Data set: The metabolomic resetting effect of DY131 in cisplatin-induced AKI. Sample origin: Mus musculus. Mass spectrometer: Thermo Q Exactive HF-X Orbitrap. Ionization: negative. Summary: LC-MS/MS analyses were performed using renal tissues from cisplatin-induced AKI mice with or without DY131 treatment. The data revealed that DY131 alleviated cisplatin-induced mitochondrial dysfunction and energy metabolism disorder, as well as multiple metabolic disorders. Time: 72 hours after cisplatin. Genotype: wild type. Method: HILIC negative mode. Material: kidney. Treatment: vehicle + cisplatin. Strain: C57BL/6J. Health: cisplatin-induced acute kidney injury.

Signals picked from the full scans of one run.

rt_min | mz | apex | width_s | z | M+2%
2.88 | 742.538 | 1.2e6 | 5 | 1 | 16
2.89 | 790.558 | 6.2e5 | 5 | 1 | -
2.89 | 984.590 | 3.0e5 | 4 | 1 | -
2.91 | 792.577 | 2.4e6 | 5 | 1 | 13
2.91 | 361.124 | 1.1e6 | 5 | 1 | -
2.91 | 204.066 | 8.5e5 | 13 | - | -
2.91 | 1000.620 | 3.4e5 | 6 | 1 | -
2.91 | 331.077 | 3.1e5 | 5 | - | -
2.92 | 243.061 | 7.4e7 | 5 | 1 | -
2.92 | 303.083 | 5.4e6 | 5 | 1 | -
2.92 | 111.019 | 5.1e6 | 7 | 1 | -
2.92 | 110.024 | 4.9e6 | 5 | - | -
2.92 | 487.130 | 3.2e6 | 4 | 1 | -
2.92 | 200.056 | 2.3e6 | 5 | - | -
2.92 | 306.057 | 2.2e6 | 4 | - | -
2.92 | 152.034 | 1.6e6 | 4 | - | -
2.92 | 714.506 | 1.4e6 | 4 | 1 | 26
2.92 | 119.034 | 1.3e6 | 83 | - | -
2.92 | 140.034 | 1.1e6 | 6 | - | -
2.92 | 328.078 | 1.1e6 | 6 | 1 | -
2.92 | 122.023 | 6.4e5 | 5 | - | -
2.92 | 958.577 | 5.2e5 | 4 | 1 | -
2.92 | 211.108 | 4.9e5 | 16 | 1 | -
2.92 | 976.622 | 4.7e5 | 4 | 1 | -
2.92 | 82.029 | 3.8e5 | 6 | - | -
2.94 | 153.029 | 3.3e5 | 6 | - | -
2.95 | 217.002 | 1.5e6 | 9 | 1 | -
2.95 | 555.273 | 3.9e5 | 4 | - | -
2.97 | 245.077 | 1.4e6 | 4 | - | -
2.97 | 201.024 | 4.5e5 | 10 | - | -
2.97 | 723.478 | 3.3e5 | 7 | 2 | -
2.98 | 511.303 | 3.0e5 | 5 | - | -
3.00 | 279.039 | 1.1e7 | 6 | 1 | 31
3.01 | 507.272 | 7.8e5 | 4 | 1 | -
3.01 | 99.007 | 6.5e5 | 20 | - | -
3.01 | 283.051 | 4.9e5 | 4 | - | -
3.01 | 768.530 | 3.5e5 | 8 | 1 | 45
3.03 | 200.128 | 1.3e6 | 4 | - | -
3.03 | 483.273 | 5.4e5 | 4 | - | -
3.04 | 112.050 | 1.9e6 | 6 | - | -
3.06 | 226.012 | 1.2e6 | 11 | - | -
3.06 | 266.089 | 5.2e5 | 7 | - | -
3.06 | 198.113 | 4.1e5 | 9 | - | -
3.07 | 135.030 | 1.2e8 | 6 | 1 | -
3.07 | 92.024 | 3.0e6 | 6 | - | -
3.07 | 326.110 | 9.1e5 | 6 | - | -
3.09 | 171.007 | 1.2e7 | 6 | 1 | 31
3.09 | 226.995 | 2.9e6 | 13 | - | -
3.09 | 142.997 | 1.1e6 | 18 | - | -
3.09 | 148.027 | 7.6e5 | 7 | - | -
3.09 | 329.085 | 5.8e5 | 6 | - | -
3.09 | 110.898 | 4.8e5 | 13 | - | -
3.09 | 228.009 | 3.4e5 | 12 | - | -
3.09 | 128.891 | 3.3e5 | 13 | - | -
3.10 | 302.065 | 7.6e7 | 6 | 1 | 33
3.10 | 166.017 | 2.2e7 | 13 | 1 | 4
3.10 | 152.001 | 1.2e7 | 9 | 1 | 4
3.10 | 134.046 | 1.2e7 | 11 | - | -
3.10 | 270.170 | 9.1e5 | 4 | - | -
3.10 | 108.901 | 6.2e5 | 13 | - | -
3.10 | 208.985 | 5.6e5 | 17 | - | -
3.10 | 259.022 | 3.2e5 | 10 | - | -
3.10 | 150.024 | 3.0e5 | 4 | - | -
3.12 | 229.047 | 3.0e6 | 5 | 1 | 35
3.12 | 213.016 | 2.2e6 | 11 | - | -
3.12 | 170.023 | 1.2e6 | 8 | - | -
3.12 | 146.866 | 1.1e6 | 13 | - | -
3.13 | 92.927 | 1.7e6 | 15 | - | -
3.13 | 94.924 | 1.2e6 | 14 | - | -
3.13 | 144.869 | 9.7e5 | 14 | - | -
3.13 | 215.013 | 7.5e5 | 13 | - | -
3.13 | 272.186 | 4.8e5 | 4 | - | -
3.13 | 130.888 | 3.5e5 | 10 | 1 | -
3.13 | 148.862 | 3.2e5 | 13 | - | -
3.16 | 214.107 | 4.3e5 | 4 | - | -
3.16 | 362.073 | 3.1e5 | 4 | - | -
3.19 | 140.975 | 6.1e5 | 5 | - | -
3.22 | 173.985 | 1.6e6 | 4 | - | -
3.22 | 196.027 | 1.1e6 | 3 | - | -
3.22 | 129.996 | 6.9e5 | 9 | - | -
3.22 | 222.026 | 5.9e5 | 4 | - | -
3.24 | 221.029 | 1.5e6 | 4 | - | -
3.24 | 186.112 | 1.3e6 | 5 | 1 | -
3.24 | 117.018 | 1.1e6 | 3 | - | -
3.24 | 329.190 | 8.4e5 | 4 | 1 | -
3.24 | 228.993 | 6.5e5 | 6 | - | -
3.24 | 238.075 | 3.5e5 | 5 | - | -
3.25 | 184.097 | 2.6e6 | 5 | 1 | -
3.28 | 117.054 | 1.3e6 | 4 | - | -
3.28 | 135.970 | 8.7e5 | 26 | - | -
3.28 | 737.537 | 5.0e5 | 8 | 1 | 34
3.28 | 181.035 | 3.6e5 | 5 | - | -
3.30 | 98.023 | 3.7e7 | 12 | 1 | -
3.30 | 208.027 | 5.8e5 | 15 | - | -
3.30 | 190.053 | 5.1e5 | 15 | - | -
3.31 | 202.107 | 5.6e5 | 5 | - | -
3.31 | 246.080 | 5.4e5 | 5 | - | -
3.31 | 162.022 | 5.3e5 | 5 | - | -
3.31 | 592.364 | 4.7e5 | 4 | 2 | -
3.31 | 113.023 | 4.1e5 | 6 | - | -
3.33 | 111.019 | 3.1e6 | 10 | - | -
3.33 | 244.154 | 1.5e6 | 5 | 1 | -
3.33 | 217.002 | 1.5e6 | 9 | 1 | -
3.33 | 761.581 | 1.3e6 | 6 | 1 | -
3.33 | 87.007 | 1.0e6 | 20 | - | -
3.33 | 155.000 | 9.2e5 | 20 | - | -
3.33 | 141.016 | 8.6e5 | 9 | - | -
3.33 | 759.566 | 5.7e5 | 6 | 1 | -
3.33 | 201.024 | 5.3e5 | 10 | - | -
3.33 | 94.980 | 3.4e5 | 14 | - | -
3.34 | 137.985 | 1.1e6 | 5 | - | -
3.39 | 172.097 | 2.3e7 | 4 | 1 | -
3.39 | 196.047 | 5.8e5 | 5 | - | -
3.39 | 128.107 | 5.4e5 | 4 | - | -
3.39 | 869.674 | 3.0e5 | 5 | 1 | -
3.40 | 330.141 | 1.5e6 | 4 | - | -
3.40 | 140.009 | 1.3e6 | 5 | - | -
3.40 | 258.991 | 7.0e5 | 6 | - | -
3.40 | 256.068 | 5.9e5 | 5 | - | -
3.42 | 157.035 | 1.1e8 | 5 | 1 | 1
3.42 | 114.030 | 1.1e7 | 5 | - | -
3.42 | 97.003 | 7.4e6 | 5 | - | -
3.42 | 193.012 | 2.2e6 | 4 | - | -
3.42 | 315.080 | 1.9e6 | 4 | - | -
3.42 | 337.062 | 8.9e5 | 5 | - | -
3.42 | 162.041 | 8.1e5 | 6 | - | -
3.42 | 300.039 | 7.2e5 | 5 | - | -
3.42 | 195.010 | 7.1e5 | 4 | - | -
3.42 | 220.032 | 4.8e5 | 5 | - | -
3.42 | 261.084 | 4.2e5 | 5 | - | -
3.42 | 200.092 | 3.8e5 | 5 | - | -
3.42 | 353.036 | 3.5e5 | 4 | - | -
3.44 | 103.039 | 2.4e7 | 8 | 1 | 1
3.44 | 164.057 | 4.7e5 | 5 | - | -
3.45 | 210.043 | 1.1e7 | 4 | - | -
3.45 | 188.034 | 4.3e6 | 5 | 1 | -
3.45 | 144.044 | 2.9e6 | 5 | - | -
3.45 | 859.604 | 6.2e5 | 5 | 1 | -
3.45 | 212.039 | 5.1e5 | 4 | - | -
3.45 | 204.066 | 4.5e5 | 4 | - | -
3.47 | 192.065 | 1.0e7 | 4 | - | -
3.48 | 687.543 | 4.2e5 | 5 | 1 | -
3.50 | 170.081 | 7.2e6 | 6 | 1 | -
3.50 | 761.581 | 5.2e6 | 5 | 1 | 10
3.50 | 759.566 | 2.4e6 | 5 | 1 | -
3.50 | 232.976 | 5.5e5 | 5 | - | -
3.50 | 737.536 | 3.4e5 | 5 | - | -
3.51 | 139.983 | 6.4e6 | 5 | - | -
3.51 | 181.050 | 7.4e5 | 6 | 1 | -
3.51 | 141.979 | 4.9e5 | 5 | - | -
3.51 | 248.095 | 3.8e5 | 5 | - | -
3.53 | 129.018 | 1.6e6 | 4 | - | -
3.54 | 283.987 | 2.3e6 | 5 | 1 | 4
3.54 | 626.345 | 5.4e5 | 4 | 1 | -
3.54 | 204.029 | 4.3e5 | 4 | - | -
3.54 | 160.039 | 3.3e5 | 5 | - | -
3.56 | 602.347 | 4.9e5 | 4 | 1 | -
3.57 | 223.081 | 1.0e6 | 5 | - | -
3.57 | 183.082 | 8.7e5 | 4 | - | -
3.57 | 178.050 | 8.0e5 | 4 | - | -
3.57 | 179.045 | 3.9e5 | 4 | - | -
3.59 | 909.550 | 9.9e5 | 4 | 1 | 22
3.59 | 172.097 | 9.5e5 | 5 | - | -
3.60 | 885.551 | 8.1e6 | 4 | 1 | 16
3.60 | 883.532 | 1.9e6 | 5 | 1 | -
3.60 | 216.123 | 1.4e6 | 4 | - | -
3.62 | 115.039 | 5.8e6 | 5 | 1 | -
3.62 | 578.345 | 1.8e6 | 5 | 1 | -
3.62 | 462.298 | 8.8e5 | 5 | 1 | -
3.62 | 117.054 | 7.2e5 | 5 | - | -
3.62 | 504.310 | 4.4e5 | 5 | - | -
3.62 | 224.002 | 4.1e5 | 4 | - | -
3.62 | 464.313 | 3.8e5 | 5 | - | -
3.63 | 186.076 | 3.1e6 | 4 | 1 | -
3.63 | 857.520 | 1.2e6 | 5 | 1 | -
3.63 | 500.277 | 9.6e5 | 5 | 1 | -
3.63 | 524.278 | 4.5e5 | 5 | - | -
3.65 | 158.081 | 2.3e7 | 4 | 1 | -
3.65 | 834.526 | 5.4e5 | 7 | 1 | -
3.65 | 114.091 | 3.4e5 | 4 | - | -
3.66 | 810.530 | 3.1e6 | 6 | 1 | 15
3.66 | 436.282 | 9.2e5 | 4 | 1 | -
3.66 | 861.548 | 6.4e5 | 4 | 1 | 22
3.66 | 859.532 | 5.7e5 | 5 | 1 | -
3.66 | 190.053 | 4.7e5 | 4 | - | -
3.66 | 808.513 | 4.5e5 | 6 | 1 | -
3.66 | 231.077 | 3.4e5 | 4 | - | -
3.68 | 582.377 | 1.0e7 | 4 | 1 | 6
3.68 | 508.340 | 2.1e6 | 4 | 1 | -
3.68 | 580.361 | 1.1e6 | 4 | - | -
3.69 | 101.023 | 3.0e6 | 33 | - | -
3.69 | 214.107 | 2.9e6 | 4 | 1 | -
3.69 | 782.498 | 8.5e5 | 7 | 1 | 21
3.69 | 833.519 | 4.5e5 | 5 | - | -
3.71 | 578.346 | 8.3e5 | 4 | - | -
3.72 | 156.066 | 1.9e7 | 4 | 1 | -
3.72 | 554.345 | 1.8e7 | 4 | 1 | 6
3.72 | 786.528 | 6.7e5 | 5 | 1 | -
3.72 | 255.232 | 5.6e5 | 20 | 1 | -
3.72 | 651.398 | 4.9e5 | 4 | - | -
3.72 | 593.355 | 3.3e5 | 3 | - | -
3.72 | 788.545 | 3.1e5 | 5 | 1 | -
3.72 | 1049.677 | 3.0e5 | 4 | - | -
3.72 | 557.319 | 3.0e5 | 4 | - | -
3.74 | 480.309 | 5.5e6 | 5 | 1 | 4
3.77 | 478.293 | 1.6e6 | 5 | 1 | -
3.77 | 212.092 | 1.1e6 | 5 | - | -
3.78 | 162.022 | 3.1e6 | 5 | 1 | 5
3.78 | 540.366 | 2.2e6 | 4 | 1 | -
3.78 | 466.331 | 8.4e5 | 5 | 1 | -
3.80 | 202.107 | 4.5e5 | 5 | - | -
3.81 | 452.278 | 2.5e6 | 4 | 1 | -
3.81 | 148.006 | 3.5e5 | 5 | - | -
3.83 | 464.313 | 1.2e6 | 5 | 1 | -
3.86 | 438.297 | 2.5e6 | 5 | 1 | 4
3.86 | 112.039 | 1.2e6 | 20 | - | -
3.87 | 142.050 | 2.0e6 | 4 | - | -
3.87 | 180.999 | 4.7e5 | 5 | - | -
3.92 | 144.065 | 2.4e7 | 4 | 1 | -
3.92 | 151.025 | 1.5e7 | 5 | 1 | -
3.92 | 324.946 | 1.6e6 | 4 | - | -
3.92 | 322.949 | 1.5e6 | 4 | - | -
3.92 | 159.029 | 5.8e5 | 5 | - | -
3.92 | 326.943 | 5.0e5 | 4 | - | -
3.92 | 210.016 | 4.0e5 | 8 | - | -
3.95 | 267.072 | 5.2e7 | 5 | 1 | 1
3.95 | 135.030 | 2.0e6 | 5 | - | -
3.95 | 535.154 | 1.8e6 | 5 | 1 | -
3.95 | 231.991 | 1.4e6 | 5 | 1 | -
3.95 | 330.069 | 5.2e5 | 5 | - | -
3.98 | 142.050 | 2.3e7 | 4 | 1 | -
3.98 | 283.081 | 6.9e5 | 3 | - | -
3.99 | 357.105 | 4.3e5 | 3 | - | -
3.99 | 308.098 | 3.5e5 | 3 | - | -
4.01 | 89.023 | 1.8e8 | 5 | 1 | 1
4.01 | 87.007 | 7.5e5 | 6 | - | -
4.01 | 179.055 | 6.2e5 | 5 | - | -
4.01 | 92.033 | 4.6e5 | 4 | - | -
4.02 | 187.041 | 4.5e6 | 6 | - | -
4.02 | 186.044 | 1.2e6 | 6 | - | -
4.02 | 221.011 | 5.2e5 | 7 | - | -
4.02 | 201.037 | 3.0e5 | 4 | - | -
4.04 | 230.996 | 5.7e5 | 5 | - | -
4.06 | 188.092 | 4.0e6 | 5 | - | -
4.06 | 116.034 | 4.1e5 | 5 | - | -
4.07 | 200.092 | 3.0e5 | 6 | - | -
4.10 | 131.070 | 4.2e5 | 4 | - | -
4.10 | 246.991 | 3.4e5 | 3 | - | -
4.12 | 103.039 | 9.0e7 | 4 | 1 | 1
4.12 | 215.072 | 1.5e6 | 3 | - | -
4.12 | 201.056 | 1.2e6 | 5 | 1 | -
4.15 | 100.021 | 5.5e5 | 10 | - | -
4.16 | 99.007 | 3.1e5 | 19 | - | -
4.18 | 151.060 | 7.1e5 | 6 | - | -
4.18 | 155.045 | 5.9e5 | 22 | - | -
4.19 | 189.033 | 1.2e6 | 6 | 1 | 7
4.21 | 186.076 | 3.9e5 | 5 | - | -
4.26 | 261.007 | 1.2e6 | 4 | - | -
4.27 | 132.011 | 2.3e6 | 10 | 1 | -
4.27 | 135.970 | 6.1e5 | 47 | - | -
4.29 | 230.996 | 1.1e7 | 4 | 1 | 4
4.29 | 119.034 | 3.3e6 | 105 | 1 | -
4.32 | 246.991 | 6.1e5 | 4 | - | -
4.32 | 214.108 | 3.7e5 | 5 | - | -
4.35 | 261.007 | 1.1e6 | 4 | 1 | -
4.40 | 243.062 | 2.1e6 | 4 | 1 | -
4.40 | 153.029 | 3.3e5 | 5 | - | -
4.41 | 186.076 | 3.3e6 | 5 | 1 | -
4.41 | 619.288 | 8.6e5 | 5 | 1 | 10
4.43 | 230.102 | 3.8e5 | 6 | 1 | -
4.47 | 230.996 | 8.2e5 | 6 | 1 | 5
4.47 | 524.298 | 5.3e5 | 5 | 1 | -
4.47 | 202.107 | 3.7e5 | 4 | - | -
4.50 | 175.983 | 4.0e5 | 45 | - | -
4.52 | 260.077 | 3.4e5 | 7 | - | -
4.52 | 130.050 | 3.0e5 | 5 | - | -
4.54 | 341.083 | 1.9e6 | 8 | 1 | 2
4.54 | 278.088 | 7.4e5 | 7 | 1 | -
4.54 | 314.064 | 6.3e5 | 9 | 1 | 30
4.55 | 599.319 | 1.2e6 | 5 | 1 | 6
4.55 | 114.935 | 3.4e5 | 101 | - | -
4.60 | 283.077 | 3.4e5 | 6 | 1 | -
4.71 | 147.065 | 4.0e5 | 3 | - | -
4.74 | 164.071 | 5.2e6 | 6 | 1 | -
4.77 | 152.995 | 1.4e7 | 4 | 1 | -
4.77 | 282.084 | 1.9e6 | 5 | - | -
4.77 | 432.090 | 7.1e5 | 4 | 1 | -
4.78 | 203.082 | 6.3e5 | 6 | 1 | -
4.82 | 130.086 | 2.0e7 | 5 | 1 | -
4.83 | 133.105 | 1.6e6 | 5 | - | -
4.83 | 278.088 | 5.9e5 | 7 | 1 | -
4.85 | 222.134 | 9.7e6 | 5 | 1 | -
4.85 | 293.208 | 6.6e5 | 4 | - | -
4.85 | 224.165 | 4.9e5 | 5 | 1 | -
4.85 | 364.282 | 3.1e5 | 4 | - | -
4.89 | 176.092 | 8.4e5 | 4 | - | -
4.89 | 218.102 | 7.9e5 | 9 | 1 | -
4.91 | 152.995 | 5.4e6 | 5 | 1 | -
4.91 | 188.092 | 4.0e6 | 6 | 1 | -
4.98 | 182.031 | 9.5e5 | 6 | - | -
5.01 | 226.083 | 5.8e5 | 7 | 1 | -
5.03 | 201.024 | 6.2e5 | 45 | - | -
5.06 | 135.970 | 5.2e5 | 22 | - | -
5.07 | 160.060 | 6.4e6 | 8 | 1 | -
5.07 | 116.034 | 2.2e6 | 9 | - | -
5.09 | 232.118 | 5.7e5 | 5 | 1 | -
5.09 | 142.050 | 3.0e5 | 7 | - | -
5.11 | 217.002 | 1.8e6 | 30 | 1 | 1
5.11 | 141.016 | 9.0e5 | 49 | - | -
5.14 | 182.031 | 1.1e6 | 5 | 1 | -
5.15 | 148.043 | 1.1e6 | 7 | 1 | -
5.17 | 181.071 | 7.5e5 | 6 | - | -
5.23 | 128.034 | 2.9e6 | 5 | - | -
5.23 | 215.032 | 1.4e6 | 5 | - | -
5.23 | 160.060 | 1.2e6 | 5 | - | -
5.23 | 242.051 | 9.6e5 | 5 | - | -
5.23 | 367.104 | 3.3e5 | 4 | - | -
5.26 | 235.082 | 2.6e6 | 6 | 1 | -
5.29 | 124.006 | 1.6e8 | 4 | 1 | 4
5.29 | 249.022 | 7.1e6 | 4 | - | -
5.29 | 79.956 | 2.3e6 | 4 | - | -
5.29 | 499.051 | 8.4e5 | 4 | - | -
5.29 | 123.626 | 4.0e5 | 4 | - | -
5.29 | 304.070 | 3.5e5 | 7 | - | -
5.30 | 185.021 | 8.6e6 | 7 | 1 | 1
5.33 | 146.045 | 6.6e5 | 5 | - | -
5.33 | 404.192 | 5.0e5 | 4 | - | -
5.37 | 128.034 | 3.4e7 | 5 | 1 | -
5.37 | 308.098 | 1.9e6 | 5 | 1 | -
5.37 | 367.104 | 5.4e5 | 6 | 1 | -
5.40 | 116.070 | 9.0e6 | 6 | 1 | -
5.40 | 179.055 | 2.0e6 | 8 | - | -
5.40 | 215.032 | 1.3e6 | 6 | 1 | -
5.40 | 113.023 | 9.0e5 | 8 | - | -
5.40 | 242.051 | 8.5e5 | 7 | - | -
5.40 | 239.077 | 7.7e5 | 8 | - | -
5.40 | 161.045 | 4.0e5 | 9 | - | -
5.41 | 204.087 | 3.0e5 | 4 | - | -
5.44 | 180.065 | 1.3e6 | 5 | 1 | -
5.50 | 146.045 | 3.3e5 | 5 | - | -
5.52 | 135.029 | 1.1e6 | 6 | - | -
5.52 | 117.018 | 3.1e5 | 6 | - | -
5.54 | 114.055 | 3.7e6 | 5 | - | -
5.55 | 134.046 | 4.0e6 | 4 | - | -
5.57 | 212.032 | 3.8e5 | 4 | - | -
5.61 | 156.990 | 1.1e8 | 5 | 1 | 7
5.61 | 352.944 | 9.2e6 | 4 | 1 | 18
5.61 | 254.967 | 5.9e6 | 5 | 1 | 17
5.61 | 450.921 | 5.3e6 | 4 | 1 | 29
5.61 | 548.899 | 2.3e6 | 4 | 1 | 41
5.61 | 646.875 | 1.3e6 | 4 | - | -
5.61 | 744.851 | 7.3e5 | 4 | - | -
5.61 | 648.876 | 6.3e5 | 4 | - | -
5.61 | 142.974 | 4.7e5 | 5 | - | -
5.61 | 408.911 | 4.4e5 | 5 | - | -
5.61 | 310.934 | 4.2e5 | 5 | - | -
5.61 | 842.827 | 3.8e5 | 4 | - | -
5.61 | 686.810 | 3.8e5 | 5 | - | -
5.61 | 506.888 | 3.0e5 | 5 | - | -
5.67 | 134.046 | 3.2e6 | 4 | - | -
5.67 | 224.165 | 4.8e5 | 6 | - | -
5.78 | 102.055 | 1.7e6 | 6 | - | -
5.81 | 179.055 | 3.2e5 | 8 | - | -
5.83 | 135.029 | 2.6e6 | 8 | - | -
5.83 | 125.017 | 3.1e5 | 4 | - | -
5.86 | 187.097 | 8.0e5 | 4 | 1 | -
5.88 | 171.102 | 6.2e5 | 4 | 1 | -
5.88 | 167.020 | 4.1e5 | 5 | - | -
5.89 | 99.007 | 4.5e5 | 5 | - | -
6.00 | 193.985 | 1.5e6 | 4 | 1 | -
6.00 | 131.034 | 8.7e5 | 6 | 1 | -
6.00 | 136.963 | 4.0e5 | 4 | - | -
6.02 | 172.024 | 3.1e5 | 4 | - | -
6.07 | 108.011 | 7.3e5 | 4 | - | -
6.07 | 294.029 | 4.3e5 | 7 | 1 | 4
6.11 | 103.002 | 1.7e6 | 6 | 1 | -
6.13 | 245.042 | 3.0e6 | 4 | 1 | -
6.13 | 135.970 | 5.0e5 | 31 | - | -
6.13 | 179.055 | 4.0e5 | 3 | - | -
6.13 | 146.965 | 3.2e5 | 9 | - | -
6.16 | 88.039 | 1.8e7 | 4 | - | -
6.16 | 130.061 | 7.0e6 | 4 | - | -
6.16 | 134.046 | 1.6e6 | 4 | - | -
6.16 | 283.113 | 1.4e6 | 3 | - | -
6.16 | 152.043 | 7.2e5 | 4 | - | -
6.17 | 212.064 | 9.6e6 | 4 | - | -
6.17 | 170.042 | 2.4e6 | 4 | - | -
6.17 | 294.068 | 1.9e6 | 4 | - | -
6.17 | 376.071 | 1.4e6 | 4 | - | -
6.17 | 458.073 | 1.1e6 | 4 | - | -
6.17 | 112.050 | 6.3e5 | 5 | - | -
6.19 | 141.016 | 1.6e8 | 5 | 1 | 1
6.19 | 223.019 | 1.6e7 | 4 | 1 | 1
6.19 | 305.022 | 1.5e7 | 4 | 1 | -
6.19 | 387.025 | 8.9e6 | 4 | 1 | -
6.19 | 469.029 | 4.0e6 | 4 | - | -
6.19 | 551.031 | 2.2e6 | 4 | - | -
6.19 | 633.033 | 1.5e6 | 4 | - | -
6.19 | 127.000 | 6.1e5 | 5 | - | -
6.19 | 509.020 | 5.6e5 | 4 | - | -
